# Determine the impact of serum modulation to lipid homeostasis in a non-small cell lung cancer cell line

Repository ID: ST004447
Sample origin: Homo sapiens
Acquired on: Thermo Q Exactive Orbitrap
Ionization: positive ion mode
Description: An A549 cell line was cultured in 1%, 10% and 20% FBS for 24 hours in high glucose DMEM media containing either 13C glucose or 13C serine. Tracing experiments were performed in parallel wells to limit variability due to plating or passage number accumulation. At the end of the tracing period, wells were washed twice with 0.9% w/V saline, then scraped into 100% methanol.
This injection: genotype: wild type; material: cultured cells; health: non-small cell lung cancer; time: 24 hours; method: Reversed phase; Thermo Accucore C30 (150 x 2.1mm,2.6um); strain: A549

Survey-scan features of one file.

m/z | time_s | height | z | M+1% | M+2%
803.626 | 1086 | 1.1e5 | - | - | -
290.159 | 1086 | 8.6e4 | - | - | -
537.535 | 1086 | 8.6e4 | - | - | -
906.672 | 1086 | 8.5e4 | - | - | -
394.195 | 1086 | 8.2e4 | - | - | -
481.443 | 1086 | 7.3e4 | - | - | -
797.571 | 1087 | 2.2e5 | 1 | 52 | -
781.614 | 1087 | 1.2e5 | - | - | -
1000.287 | 1087 | 8.2e4 | - | - | -
789.640 | 1087 | 8.2e4 | - | - | -
736.542 | 1088 | 2.6e5 | 1 | 60 | -
794.566 | 1088 | 2.3e5 | 1 | 64 | -
736.607 | 1088 | 2.3e5 | - | - | -
822.599 | 1088 | 2.0e5 | - | - | -
785.625 | 1088 | 1.9e5 | 1 | 53 | -
1001.790 | 1088 | 1.9e5 | - | - | -
835.621 | 1088 | 1.8e5 | - | - | -
719.566 | 1088 | 1.7e5 | - | - | -
783.620 | 1088 | 1.7e5 | - | - | -
782.617 | 1088 | 1.2e5 | - | - | -
372.318 | 1088 | 1.1e5 | - | - | -
439.202 | 1088 | 1.0e5 | - | - | -
428.409 | 1088 | 1.0e5 | - | - | -
731.491 | 1088 | 1.0e5 | - | - | -
793.557 | 1088 | 9.3e4 | - | - | -
782.547 | 1088 | 6.7e4 | - | - | -
821.614 | 1088 | 1.5e5 | - | - | -
646.582 | 1088 | 9.1e4 | - | - | -
383.140 | 1088 | 8.3e4 | - | - | -
982.616 | 1089 | 2.1e5 | 1 | 74 | -
588.316 | 1089 | 8.0e4 | - | - | -
250.037 | 1089 | 7.3e4 | - | - | -
591.225 | 1089 | 7.2e4 | - | - | -
1000.786 | 1090 | 2.9e5 | - | - | -
495.265 | 1090 | 2.7e5 | - | - | -
726.461 | 1090 | 2.4e5 | - | - | -
819.528 | 1090 | 1.6e5 | 1 | 54 | -
825.610 | 1090 | 1.5e5 | 1 | 51 | -
828.588 | 1090 | 7.2e4 | - | - | -
361.326 | 1090 | 7.0e4 | - | - | -
684.493 | 1090 | 6.7e4 | - | - | -
704.522 | 1090 | 2.3e5 | 1 | 41 | -
788.556 | 1090 | 1.7e5 | 1 | 56 | -
797.587 | 1090 | 1.3e5 | - | - | -
779.584 | 1090 | 1.2e5 | - | - | -
791.529 | 1090 | 1.0e5 | - | - | -
736.526 | 1090 | 1.0e5 | - | - | -
722.526 | 1090 | 9.6e4 | - | - | -
739.539 | 1090 | 8.4e4 | - | - | -
625.518 | 1091 | 1.4e5 | 1 | 50 | -
810.501 | 1091 | 1.2e5 | - | - | -
707.491 | 1091 | 1.1e5 | - | - | -
707.530 | 1091 | 1.1e5 | - | - | -
777.575 | 1091 | 1.0e5 | - | - | -
694.495 | 1091 | 1.0e5 | - | - | -
1348.883 | 1091 | 9.3e4 | - | - | -
519.138 | 1091 | 6.4e4 | - | - | -
823.603 | 1091 | 1.3e5 | - | - | -
827.616 | 1091 | 7.4e4 | - | - | -
694.565 | 1092 | 1.1e5 | - | - | -
541.290 | 1092 | 8.1e4 | - | - | -
784.526 | 1092 | 6.6e4 | - | - | -
1100.272 | 1092 | 6.4e4 | - | - | -
730.536 | 1092 | 2.6e5 | 1 | 61 | -
512.378 | 1092 | 7.2e4 | - | - | -
496.275 | 1092 | 7.0e4 | - | - | -
340.356 | 1092 | 6.0e4 | - | - | -
610.612 | 1093 | 1.2e5 | - | - | -
700.586 | 1093 | 1.1e5 | - | - | -
698.579 | 1093 | 1.0e5 | - | - | -
481.156 | 1093 | 7.1e4 | - | - | -
672.540 | 1093 | 6.1e4 | - | - | -
695.568 | 1094 | 1.6e5 | - | - | -
704.598 | 1094 | 1.0e5 | - | - | -
563.577 | 1094 | 1.0e5 | - | - | -
580.601 | 1094 | 1.7e5 | - | - | -
701.589 | 1094 | 1.4e5 | - | - | -
322.294 | 1094 | 6.5e4 | - | - | -
817.622 | 1095 | 2.3e5 | - | - | -
703.594 | 1095 | 1.3e5 | - | - | -
702.592 | 1095 | 1.1e5 | - | - | -
677.521 | 1095 | 9.6e4 | - | - | -
891.298 | 1095 | 8.9e4 | - | - | -
350.216 | 1095 | 7.0e4 | - | - | -
227.022 | 1095 | 6.8e4 | - | - | -
824.647 | 1095 | 1.5e5 | - | - | -
696.572 | 1095 | 1.2e5 | - | - | -
754.617 | 1095 | 7.6e4 | - | - | -
778.228 | 1095 | 7.4e4 | - | - | -
776.518 | 1095 | 6.5e4 | - | - | -
706.538 | 1095 | 6.2e4 | - | - | -
762.483 | 1096 | 1.1e5 | - | - | -
826.448 | 1096 | 8.5e4 | - | - | -
771.500 | 1097 | 2.5e5 | 1 | 33 | -
586.517 | 1097 | 1.6e5 | 1 | 43 | -
972.248 | 1097 | 8.0e4 | - | - | -
549.416 | 1097 | 7.7e4 | - | - | -
408.222 | 1097 | 6.9e4 | - | - | -
254.160 | 1097 | 1.4e5 | - | - | -
779.527 | 1097 | 9.0e4 | - | - | -
